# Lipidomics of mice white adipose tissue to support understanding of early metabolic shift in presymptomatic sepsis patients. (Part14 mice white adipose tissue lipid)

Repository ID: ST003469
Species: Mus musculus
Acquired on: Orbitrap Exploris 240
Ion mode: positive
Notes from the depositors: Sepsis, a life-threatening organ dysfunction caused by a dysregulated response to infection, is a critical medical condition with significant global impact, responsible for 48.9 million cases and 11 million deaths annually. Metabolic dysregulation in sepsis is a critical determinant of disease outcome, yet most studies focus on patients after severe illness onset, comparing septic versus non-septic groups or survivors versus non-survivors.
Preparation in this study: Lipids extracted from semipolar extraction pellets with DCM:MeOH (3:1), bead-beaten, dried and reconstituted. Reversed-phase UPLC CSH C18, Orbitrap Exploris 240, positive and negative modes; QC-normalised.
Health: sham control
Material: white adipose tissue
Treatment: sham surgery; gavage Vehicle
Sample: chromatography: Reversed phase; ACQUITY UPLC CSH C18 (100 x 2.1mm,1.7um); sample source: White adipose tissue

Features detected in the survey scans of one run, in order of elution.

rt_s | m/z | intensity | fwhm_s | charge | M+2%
131 | 707.503 | 3.6e6 | 6 | 1 | 12
131 | 669.156 | 7.6e5 | 5 | 1 | 51
131 | 704.584 | 5.9e5 | 5 | 1 | -
131 | 499.189 | 4.2e5 | 8 | - | -
131 | 769.471 | 4.2e5 | 3 | 1 | -
132 | 415.237 | 5.4e6 | 5 | 1 | 3
132 | 685.577 | 3.1e6 | 6 | - | -
132 | 713.512 | 3.1e6 | 4 | 1 | 11
132 | 313.274 | 2.3e6 | 5 | 1 | -
132 | 714.473 | 2.3e6 | 5 | 1 | 13
132 | 331.284 | 1.9e6 | 5 | 1 | -
132 | 735.485 | 1.7e6 | 3 | 1 | 32
132 | 1037.772 | 1.4e6 | 3 | 1 | -
132 | 685.520 | 1.4e6 | 4 | 1 | 11
132 | 762.504 | 1.3e6 | 3 | 1 | -
132 | 680.535 | 1.1e6 | 3 | 2 | -
132 | 685.030 | 9.2e5 | 3 | - | -
132 | 797.475 | 8.0e5 | 5 | - | -
132 | 729.536 | 7.6e5 | 5 | 1 | 26
132 | 712.515 | 7.5e5 | 3 | - | -
132 | 798.425 | 7.2e5 | 5 | 1 | -
132 | 399.259 | 6.7e5 | 5 | 1 | -
132 | 706.991 | 6.0e5 | 3 | - | -
132 | 425.222 | 4.9e5 | 6 | 1 | -
132 | 369.240 | 4.7e5 | 4 | - | -
132 | 813.500 | 4.3e5 | 4 | - | -
132 | 447.099 | 5.5e6 | 5 | 1 | 21
132 | 690.533 | 3.2e6 | 7 | - | -
132 | 429.089 | 2.0e6 | 6 | 1 | 23
132 | 683.544 | 1.3e6 | 4 | 1 | -
132 | 729.487 | 5.5e5 | 4 | 1 | -
133 | 630.173 | 7.9e5 | 6 | 1 | -
133 | 241.074 | 7.6e5 | 5 | - | -
133 | 633.154 | 4.1e5 | 8 | - | -
134 | 533.280 | 7.8e5 | 4 | 1 | -
134 | 483.226 | 7.5e5 | 8 | - | -
134 | 597.116 | 3.3e6 | 4 | 1 | 43
134 | 616.142 | 2.0e6 | 4 | 1 | -
134 | 715.609 | 5.5e5 | 3 | - | -
135 | 373.081 | 1.1e6 | 8 | 1 | 20
135 | 408.309 | 1.1e6 | 4 | - | -
135 | 742.637 | 8.6e5 | 5 | - | -
135 | 424.282 | 3.8e5 | 3 | - | -
135 | 448.185 | 5.9e6 | 4 | 1 | 22
135 | 476.217 | 4.9e6 | 4 | 1 | 20
135 | 505.087 | 3.1e6 | 6 | 1 | 36
135 | 375.095 | 1.9e6 | 5 | 1 | -
135 | 431.384 | 1.7e6 | 3 | 1 | -
135 | 228.196 | 1.5e6 | 4 | 1 | -
135 | 431.158 | 1.3e6 | 4 | - | -
135 | 445.399 | 5.4e5 | 3 | - | -
135 | 575.105 | 5.1e5 | 8 | - | -
135 | 581.104 | 4.8e5 | 5 | 1 | -
135 | 250.178 | 4.6e5 | 4 | - | -
136 | 459.415 | 9.8e5 | 4 | 1 | -
136 | 490.232 | 6.8e5 | 4 | - | -
136 | 658.206 | 5.4e5 | 6 | 1 | -
136 | 285.010 | 4.9e5 | 5 | - | -
137 | 718.172 | 2.2e6 | 4 | 1 | 51
137 | 732.187 | 8.9e5 | 4 | 1 | 36
137 | 711.070 | 6.0e5 | 4 | - | -
137 | 595.136 | 5.6e5 | 5 | 1 | -
137 | 746.203 | 4.9e5 | 5 | 1 | -
137 | 576.106 | 3.9e5 | 6 | - | -
138 | 561.053 | 1.4e6 | 4 | 1 | 43
138 | 582.172 | 1.3e6 | 5 | 1 | 25
138 | 545.079 | 9.2e5 | 5 | 1 | -
138 | 521.117 | 6.7e5 | 4 | - | -
139 | 568.155 | 4.3e6 | 5 | 1 | 30
139 | 489.056 | 5.5e5 | 5 | 1 | -
139 | 522.116 | 3.8e5 | 5 | - | -
139 | 522.204 | 4.8e5 | 8 | - | -
140 | 494.173 | 9.8e5 | 4 | 1 | 33
140 | 447.118 | 9.0e5 | 5 | - | -
140 | 477.146 | 5.7e5 | 4 | 1 | 30
141 | 424.415 | 1.8e6 | 4 | 1 | -
141 | 874.483 | 9.7e5 | 3 | 1 | 40
143 | 463.131 | 3.6e6 | 7 | 1 | -
143 | 480.157 | 2.9e6 | 5 | 1 | 24
143 | 547.083 | 1.4e6 | 5 | 1 | 30
143 | 760.256 | 8.2e5 | 7 | 1 | 55
143 | 481.352 | 7.7e5 | 5 | 1 | -
143 | 498.379 | 7.7e5 | 5 | 1 | -
143 | 554.442 | 7.5e5 | 4 | 1 | -
143 | 732.224 | 6.5e5 | 3 | 1 | 36
143 | 704.193 | 4.8e6 | 5 | 1 | 53
143 | 669.156 | 8.0e5 | 6 | - | -
143 | 687.166 | 7.5e5 | 5 | 1 | 52
143 | 670.157 | 5.8e5 | 5 | 1 | 26
143 | 415.037 | 5.7e5 | 10 | 1 | 25
143 | 630.172 | 5.3e5 | 7 | 1 | 47
144 | 466.426 | 1.2e6 | 4 | 1 | -
144 | 959.689 | 4.6e5 | 3 | 1 | -
144 | 707.504 | 3.8e5 | 3 | - | -
145 | 597.116 | 3.7e6 | 5 | 1 | 38
145 | 449.152 | 1.3e6 | 3 | 1 | -
145 | 580.106 | 1.1e6 | 7 | - | -
145 | 943.715 | 1.1e6 | 3 | 1 | 22
145 | 214.918 | 1.1e6 | 3 | - | -
145 | 465.127 | 9.7e5 | 7 | - | -
145 | 371.240 | 8.3e5 | 5 | 1 | -
145 | 581.104 | 8.3e5 | 5 | 1 | 19
145 | 210.110 | 7.9e5 | 4 | - | -
145 | 431.068 | 6.4e5 | 10 | 1 | 25
145 | 255.944 | 4.6e5 | 3 | - | -
145 | 232.928 | 4.4e5 | 3 | - | -
145 | 467.125 | 4.3e5 | 4 | - | -
145 | 667.409 | 4.3e5 | 3 | - | -
145 | 699.360 | 4.3e5 | 3 | - | -
145 | 353.266 | 4.1e5 | 4 | - | -
145 | 530.192 | 4.0e5 | 3 | - | -
145 | 405.155 | 4.0e5 | 4 | 1 | 41
145 | 758.410 | 3.8e5 | 3 | 1 | -
145 | 1000.582 | 3.7e5 | 3 | 1 | -
145 | 236.168 | 3.7e5 | 6 | - | -
145 | 579.106 | 1.8e6 | 7 | - | -
145 | 394.217 | 1.4e6 | 5 | 1 | -
145 | 683.387 | 1.2e6 | 3 | 1 | -
145 | 764.426 | 9.3e5 | 3 | 1 | -
145 | 984.609 | 8.7e5 | 3 | 1 | 29
145 | 750.374 | 6.9e5 | 3 | - | -
145 | 387.182 | 6.8e5 | 3 | 1 | -
145 | 337.167 | 6.4e5 | 4 | - | -
145 | 319.194 | 5.9e5 | 4 | - | -
145 | 751.375 | 5.8e5 | 3 | 1 | -
145 | 969.730 | 4.8e5 | 3 | 1 | -
146 | 655.104 | 8.5e5 | 5 | 1 | 44
146 | 750.107 | 5.9e5 | 3 | 1 | 58
146 | 300.145 | 4.6e5 | 31 | - | -
147 | 718.172 | 3.6e6 | 3 | 1 | 42
147 | 357.049 | 1.9e6 | 4 | 1 | 16
147 | 424.282 | 1.0e6 | 3 | 1 | -
147 | 408.308 | 9.4e5 | 3 | 1 | -
147 | 489.146 | 7.9e5 | 4 | 1 | 26
147 | 433.084 | 7.7e5 | 4 | 1 | -
147 | 359.028 | 7.4e5 | 5 | 1 | 17
147 | 241.074 | 7.2e5 | 3 | - | -
147 | 711.070 | 6.4e5 | 4 | 1 | 60
147 | 568.192 | 5.3e5 | 5 | 1 | 28
147 | 695.096 | 4.4e5 | 4 | 1 | 48
147 | 451.094 | 4.0e5 | 4 | - | -
147 | 221.175 | 3.8e5 | 3 | - | -
147 | 299.062 | 2.7e6 | 5 | - | -
147 | 596.223 | 2.7e6 | 5 | 1 | 33
147 | 746.203 | 1.1e6 | 4 | 1 | 52
147 | 732.188 | 7.8e5 | 4 | 1 | 47
147 | 610.239 | 7.8e5 | 3 | 1 | 26
147 | 250.178 | 7.4e5 | 4 | - | -
147 | 298.082 | 6.3e5 | 5 | - | -
147 | 300.061 | 5.9e5 | 5 | - | -
147 | 531.366 | 5.6e5 | 6 | 1 | -
148 | 559.131 | 1.5e6 | 5 | 1 | 34
148 | 228.196 | 1.5e6 | 4 | 1 | -
148 | 575.105 | 1.2e6 | 5 | 1 | 37
148 | 431.384 | 1.2e6 | 4 | 1 | -
148 | 484.436 | 9.1e5 | 5 | 1 | -
148 | 459.416 | 8.6e5 | 5 | 1 | -
148 | 244.191 | 4.9e5 | 4 | - | -
148 | 526.410 | 4.8e5 | 11 | 1 | -
148 | 445.400 | 4.7e5 | 3 | 1 | -
150 | 556.459 | 9.6e5 | 9 | 1 | 9
150 | 483.368 | 3.6e5 | 4 | - | -
151 | 707.192 | 5.1e5 | 6 | - | -
151 | 660.485 | 4.0e5 | 6 | 1 | 14
153 | 554.442 | 6.5e5 | 5 | 1 | -
154 | 500.395 | 4.4e5 | 9 | 1 | -
154 | 614.143 | 4.2e6 | 5 | 1 | 39
154 | 597.116 | 3.0e6 | 4 | 1 | 42
154 | 642.174 | 7.4e5 | 5 | 1 | 40
157 | 429.089 | 4.9e6 | 5 | 1 | 23
157 | 469.081 | 4.7e6 | 4 | 1 | 25
157 | 464.126 | 3.5e6 | 5 | 1 | 24
157 | 547.402 | 1.5e6 | 5 | 1 | 7
157 | 485.055 | 1.4e6 | 5 | 1 | 31
157 | 474.313 | 7.5e5 | 5 | 1 | -
157 | 431.068 | 7.0e5 | 7 | 1 | 27
160 | 461.115 | 4.9e5 | 4 | 1 | 26
160 | 519.139 | 3.1e6 | 5 | 1 | 33
161 | 410.399 | 1.9e6 | 4 | 1 | 4
161 | 704.192 | 1.6e6 | 6 | 1 | 51
162 | 690.140 | 1.7e6 | 5 | 1 | 51
163 | 328.321 | 4.2e5 | 4 | 1 | -
166 | 614.179 | 6.0e5 | 5 | 1 | 39
166 | 530.376 | 6.0e5 | 4 | 1 | -
169 | 559.131 | 7.6e5 | 5 | 1 | 35
169 | 357.049 | 4.6e5 | 4 | 1 | 14
170 | 519.139 | 2.9e6 | 6 | 1 | 31
170 | 575.105 | 7.1e5 | 5 | 1 | 41
170 | 582.208 | 2.7e6 | 5 | 1 | 32
170 | 415.342 | 4.5e5 | 4 | 1 | -
170 | 455.334 | 3.9e5 | 5 | 1 | -
172 | 614.142 | 1.5e6 | 3 | 1 | 45
172 | 704.192 | 1.3e6 | 4 | 1 | 50
173 | 764.159 | 7.3e5 | 3 | - | -
174 | 689.162 | 6.6e5 | 3 | - | -
176 | 642.209 | 5.3e6 | 8 | - | -
176 | 673.241 | 3.2e6 | 9 | - | -
176 | 672.203 | 2.4e6 | 2 | - | -
176 | 358.067 | 5.4e6 | 5 | - | -
176 | 268.978 | 5.3e6 | 5 | - | -
176 | 227.022 | 5.3e6 | 5 | - | -
176 | 248.059 | 4.3e6 | 5 | - | -
176 | 652.124 | 3.8e6 | 8 | - | -
176 | 227.449 | 3.7e6 | 6 | - | -
176 | 669.220 | 2.6e6 | 7 | - | -
177 | 359.028 | 5.7e6 | 5 | - | -
177 | 577.125 | 5.6e6 | 6 | - | -
177 | 684.258 | 5.3e6 | 9 | - | -
177 | 655.206 | 3.9e6 | 6 | - | -
177 | 375.096 | 6.3e6 | 4 | - | -
177 | 281.052 | 4.6e6 | 5 | - | -
177 | 207.033 | 4.0e6 | 5 | - | -
177 | 227.040 | 2.7e6 | 4 | - | -
177 | 431.086 | 2.6e6 | 5 | - | -
177 | 266.999 | 2.3e6 | 5 | - | -
177 | 674.239 | 2.1e6 | 7 | - | -
178 | 430.090 | 4.6e6 | 5 | - | -
178 | 616.166 | 3.2e6 | 6 | - | -
178 | 686.256 | 2.9e6 | 8 | - | -
179 | 315.093 | 2.9e6 | 6 | - | -
179 | 685.258 | 3.8e6 | 8 | - | -
181 | 238.099 | 2.7e6 | 45 | - | -
182 | 765.160 | 1.6e6 | 4 | - | -
183 | 579.105 | 2.7e6 | 4 | 1 | 28
183 | 746.597 | 1.6e6 | 3 | - | -
183 | 312.362 | 1.2e6 | 5 | - | -
183 | 588.419 | 1.2e6 | 5 | - | -
183 | 642.175 | 1.1e6 | 5 | - | -
183 | 597.117 | 2.0e6 | 4 | 1 | -
183 | 763.566 | 1.8e6 | 3 | 1 | -
183 | 704.191 | 1.6e6 | 5 | - | -
183 | 515.328 | 1.3e6 | 3 | - | -
183 | 443.268 | 1.3e6 | 4 | - | -
183 | 411.243 | 6.9e5 | 4 | - | -
183 | 790.559 | 6.7e5 | 3 | - | -
183 | 310.310 | 4.4e5 | 3 | - | -
184 | 616.140 | 6.4e6 | 5 | 1 | 16
184 | 705.193 | 1.4e6 | 4 | 1 | -
184 | 214.918 | 1.2e6 | 3 | - | -
184 | 669.156 | 5.3e5 | 3 | - | -
184 | 385.117 | 5.2e5 | 3 | - | -
184 | 255.944 | 4.9e5 | 3 | - | -
184 | 210.110 | 4.9e5 | 3 | - | -
184 | 331.248 | 3.7e5 | 5 | - | -
185 | 854.210 | 6.6e5 | 3 | - | -
185 | 856.208 | 4.7e5 | 5 | - | -
185 | 761.256 | 4.2e5 | 4 | - | -
186 | 778.211 | 1.2e6 | 5 | - | -
186 | 779.211 | 1.0e6 | 5 | 1 | 39
187 | 688.162 | 4.9e6 | 5 | 1 | 50
187 | 671.134 | 3.3e6 | 4 | 1 | 53
187 | 653.125 | 1.3e6 | 5 | 1 | 34
187 | 744.224 | 9.2e5 | 3 | 1 | -
187 | 716.192 | 5.3e5 | 3 | 1 | -
187 | 834.274 | 5.1e5 | 3 | - | -
187 | 835.276 | 4.5e5 | 3 | - | -
187 | 836.275 | 4.2e5 | 3 | - | -
187 | 582.207 | 1.5e6 | 3 | 1 | 35
187 | 792.190 | 8.6e5 | 2 | 1 | -
187 | 559.131 | 6.9e5 | 5 | - | -
187 | 575.105 | 4.5e5 | 3 | - | -
188 | 820.222 | 9.4e5 | 3 | 1 | -
189 | 764.159 | 4.7e6 | 3 | 1 | 57
189 | 511.256 | 8.4e5 | 6 | - | -
189 | 729.122 | 7.6e5 | 4 | - | -
189 | 730.123 | 6.8e5 | 3 | 1 | 43
189 | 770.667 | 5.8e5 | 3 | 1 | -
189 | 502.410 | 6.9e5 | 5 | 1 | -
189 | 401.342 | 6.2e5 | 3 | 1 | -
190 | 741.641 | 3.0e6 | 6 | - | -
190 | 769.574 | 2.6e6 | 5 | 1 | -
190 | 768.578 | 6.1e5 | 4 | - | -
190 | 816.574 | 5.1e5 | 5 | - | -
190 | 765.606 | 4.8e5 | 5 | - | -
190 | 497.323 | 4.6e5 | 3 | - | -
190 | 475.342 | 4.5e5 | 3 | - | -
190 | 745.490 | 3.6e5 | 3 | - | -
190 | 739.606 | 6.2e6 | 4 | 1 | -
190 | 736.597 | 4.8e6 | 3 | 2 | -
190 | 443.268 | 4.8e6 | 5 | 1 | 4
190 | 359.316 | 3.5e6 | 5 | 1 | -
190 | 791.548 | 3.2e6 | 3 | 1 | 31
190 | 341.305 | 3.0e6 | 5 | 1 | -
190 | 770.535 | 2.8e6 | 4 | 1 | 14
190 | 818.566 | 2.7e6 | 3 | 1 | -
190 | 397.271 | 1.9e6 | 4 | 1 | -
190 | 741.093 | 1.7e6 | 3 | 1 | -
190 | 1121.864 | 1.6e6 | 3 | 1 | 23
190 | 741.581 | 1.5e6 | 4 | 1 | -
190 | 840.158 | 1.4e6 | 4 | 1 | 79
190 | 762.569 | 8.9e5 | 5 | - | -
190 | 785.598 | 8.8e5 | 4 | 1 | 37
190 | 763.052 | 7.6e5 | 3 | - | -
190 | 853.538 | 7.4e5 | 4 | 1 | -
190 | 427.290 | 7.0e5 | 5 | 1 | -
190 | 704.192 | 6.7e5 | 6 | - | -
190 | 507.365 | 6.3e5 | 7 | - | -
190 | 1037.827 | 6.2e5 | 4 | 1 | 32
190 | 549.455 | 5.9e5 | 3 | - | -
190 | 460.259 | 5.6e5 | 3 | - | -
190 | 376.342 | 5.1e5 | 3 | - | -
190 | 854.488 | 4.2e5 | 3 | 1 | -
191 | 763.566 | 4.2e6 | 5 | 1 | 16
191 | 746.595 | 3.7e6 | 6 | - | -
191 | 760.646 | 5.6e5 | 5 | - | -
191 | 785.549 | 3.9e5 | 4 | - | -
192 | 357.049 | 1.4e6 | 5 | 1 | 15
192 | 373.081 | 1.3e6 | 4 | 1 | -
192 | 694.483 | 7.9e5 | 5 | 1 | -
192 | 371.240 | 7.5e5 | 7 | 1 | -
192 | 695.097 | 6.3e5 | 4 | 1 | 52
192 | 706.170 | 1.2e6 | 5 | - | -
192 | 707.172 | 9.3e5 | 4 | - | -
192 | 708.171 | 7.4e5 | 3 | - | -
192 | 814.559 | 6.6e5 | 4 | 1 | -
192 | 571.397 | 4.4e5 | 6 | - | -
193 | 597.115 | 3.5e6 | 4 | 1 | 46
193 | 533.381 | 8.2e5 | 5 | 1 | -
193 | 788.543 | 7.8e5 | 3 | - | -
193 | 798.699 | 6.8e5 | 5 | - | -
193 | 528.427 | 6.8e5 | 5 | - | -
193 | 620.137 | 4.2e5 | 2 | - | -
194 | 642.175 | 2.4e6 | 3 | - | -
194 | 579.105 | 2.4e6 | 6 | 1 | 34
194 | 643.175 | 1.7e6 | 3 | 1 | -
194 | 656.190 | 1.3e6 | 3 | 1 | -
194 | 388.394 | 1.3e6 | 42 | - | -
194 | 281.053 | 8.2e5 | 6 | - | -
194 | 536.220 | 6.5e5 | 3 | - | -
194 | 854.209 | 4.9e5 | 8 | - | -
194 | 207.034 | 4.9e5 | 3 | - | -
194 | 480.157 | 4.0e5 | 10 | - | -
195 | 635.129 | 5.4e6 | 3 | 1 | 38
195 | 672.218 | 3.7e6 | 3 | - | -
195 | 564.251 | 3.3e6 | 3 | 1 | -
195 | 359.029 | 2.8e6 | 4 | 1 | 12
195 | 203.086 | 1.6e6 | 5 | - | -
195 | 543.133 | 1.1e6 | 3 | - | -
195 | 462.146 | 6.4e5 | 3 | - | -
195 | 563.074 | 5.4e5 | 6 | - | -
195 | 227.450 | 5.3e5 | 4 | - | -
195 | 564.075 | 5.0e5 | 5 | - | -
195 | 341.018 | 4.8e5 | 5 | - | -
195 | 438.379 | 4.3e5 | 8 | - | -
196 | 658.202 | 4.6e6 | 4 | 1 | 50
196 | 686.235 | 3.3e6 | 4 | 1 | 38
196 | 595.133 | 3.0e6 | 3 | 1 | 46
196 | 523.096 | 3.0e6 | 4 | 1 | 29
196 | 651.102 | 2.1e6 | 3 | 1 | 34
196 | 674.219 | 1.4e6 | 3 | - | -
196 | 537.148 | 4.1e6 | 5 | - | -
196 | 539.147 | 1.4e6 | 5 | - | -
197 | 582.208 | 5.3e6 | 3 | 1 | 32
197 | 415.037 | 3.6e6 | 4 | 1 | -
197 | 391.284 | 2.6e6 | 3 | 1 | -
197 | 575.105 | 2.1e6 | 5 | 1 | 45
197 | 464.374 | 2.0e6 | 3 | - | -
197 | 580.194 | 8.0e5 | 3 | - | -
197 | 621.102 | 8.0e5 | 4 | - | -
197 | 436.343 | 7.3e5 | 3 | - | -
197 | 413.266 | 6.5e5 | 3 | - | -
197 | 977.534 | 5.0e5 | 3 | - | -
197 | 579.197 | 4.9e5 | 3 | - | -
197 | 643.084 | 4.9e5 | 3 | - | -
198 | 507.103 | 5.6e6 | 3 | 1 | 32
198 | 559.131 | 2.9e6 | 5 | 1 | 31
198 | 596.223 | 2.3e6 | 6 | 1 | 34
198 | 505.086 | 1.7e6 | 3 | 1 | -
198 | 536.165 | 9.1e5 | 5 | - | -
198 | 834.274 | 8.8e5 | 6 | 1 | 70
198 | 806.244 | 5.8e5 | 5 | - | -
198 | 301.058 | 4.0e5 | 8 | - | -
198 | 670.242 | 4.2e6 | 5 | 1 | 34
198 | 431.068 | 3.0e6 | 5 | 1 | 28
198 | 552.161 | 6.3e5 | 3 | - | -
198 | 300.062 | 5.1e5 | 8 | - | -
198 | 283.030 | 4.3e5 | 4 | - | -
198 | 553.161 | 3.8e5 | 3 | - | -
199 | 649.124 | 2.3e6 | 4 | 1 | 47
199 | 633.150 | 2.2e6 | 5 | - | -
199 | 684.258 | 2.1e6 | 4 | 1 | 37
199 | 764.159 | 2.0e6 | 4 | 1 | 48
199 | 634.150 | 1.5e6 | 4 | 1 | 29
199 | 642.210 | 1.2e6 | 4 | 1 | 33
199 | 241.074 | 8.8e5 | 3 | - | -
199 | 653.125 | 7.1e5 | 9 | - | -
199 | 792.191 | 5.3e5 | 3 | 1 | -
199 | 716.194 | 5.0e5 | 3 | 1 | -
199 | 729.122 | 4.5e5 | 3 | 1 | -
199 | 808.243 | 4.1e5 | 3 | - | -
200 | 688.162 | 3.5e6 | 6 | - | -
200 | 690.161 | 1.6e6 | 4 | 1 | -
200 | 671.135 | 6.6e5 | 4 | - | -
201 | 393.298 | 2.5e6 | 3 | 1 | -
201 | 444.405 | 1.6e6 | 3 | 1 | -
201 | 416.374 | 1.3e6 | 4 | 1 | -
201 | 259.190 | 1.2e6 | 3 | 1 | -
201 | 430.389 | 6.8e5 | 5 | 1 | -
201 | 409.272 | 5.5e5 | 3 | 1 | -
202 | 594.159 | 4.3e6 | 5 | - | -
